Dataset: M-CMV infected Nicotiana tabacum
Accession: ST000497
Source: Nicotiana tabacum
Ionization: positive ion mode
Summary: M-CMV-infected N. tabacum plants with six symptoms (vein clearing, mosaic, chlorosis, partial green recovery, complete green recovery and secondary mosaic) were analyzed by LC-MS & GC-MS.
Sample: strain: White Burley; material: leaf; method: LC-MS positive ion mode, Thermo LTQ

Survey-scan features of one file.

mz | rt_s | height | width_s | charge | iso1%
690.4 | 376 | 1.9e4 | 5 | 1 | 49
892.0 | 376 | 1.9e4 | 4 | - | -
669.7 | 376 | 1.7e4 | 6 | - | -
780.0 | 376 | 1.6e4 | 2 | - | -
239.3 | 376 | 1.3e4 | 9 | - | -
800.8 | 376 | 1.3e4 | 3 | - | -
921.4 | 376 | 1.2e4 | 3 | - | -
742.8 | 376 | 1.1e4 | 5 | - | -
754.2 | 376 | 1.1e4 | 3 | 1 | 73
295.7 | 376 | 3.4e4 | 4 | - | -
642.5 | 376 | 3.3e4 | 5 | - | -
953.8 | 376 | 3.1e4 | 4 | 1 | 62
160.3 | 376 | 2.9e4 | 6 | - | -
105.2 | 376 | 2.2e4 | 8 | - | -
632.5 | 376 | 2.0e4 | 4 | - | -
988.6 | 376 | 1.5e4 | 2 | 1 | 29
930.0 | 376 | 1.3e4 | 4 | - | -
807.8 | 376 | 1.2e4 | 3 | - | -
638.7 | 377 | 5.9e4 | 4 | 1 | 57
881.2 | 377 | 5.7e4 | 10 | 1 | 48
141.1 | 377 | 2.2e4 | 6 | - | -
948.5 | 377 | 2.1e4 | 4 | 1 | 72
835.0 | 377 | 1.3e4 | 3 | - | -
538.4 | 377 | 1.3e4 | 4 | - | -
868.9 | 377 | 1.2e4 | 4 | - | -
859.9 | 377 | 1.1e4 | 3 | - | -
784.2 | 377 | 1.7e4 | 2 | - | -
734.7 | 377 | 1.6e4 | 4 | 1 | 51
960.4 | 377 | 1.5e4 | 5 | - | -
854.3 | 378 | 3.4e4 | 4 | 1 | 43
766.2 | 378 | 3.3e4 | 11 | - | -
789.9 | 378 | 2.6e4 | 8 | - | -
791.4 | 378 | 1.3e4 | 2 | - | -
853.5 | 378 | 2.6e4 | 5 | - | -
826.2 | 378 | 1.7e4 | 2 | - | -
889.2 | 378 | 1.5e4 | 4 | - | -
599.1 | 378 | 1.5e4 | 2 | 1 | 46
931.4 | 378 | 1.3e4 | 3 | 1 | 58
616.3 | 378 | 1.2e4 | 3 | - | -
212.8 | 379 | 2.8e4 | 2 | - | -
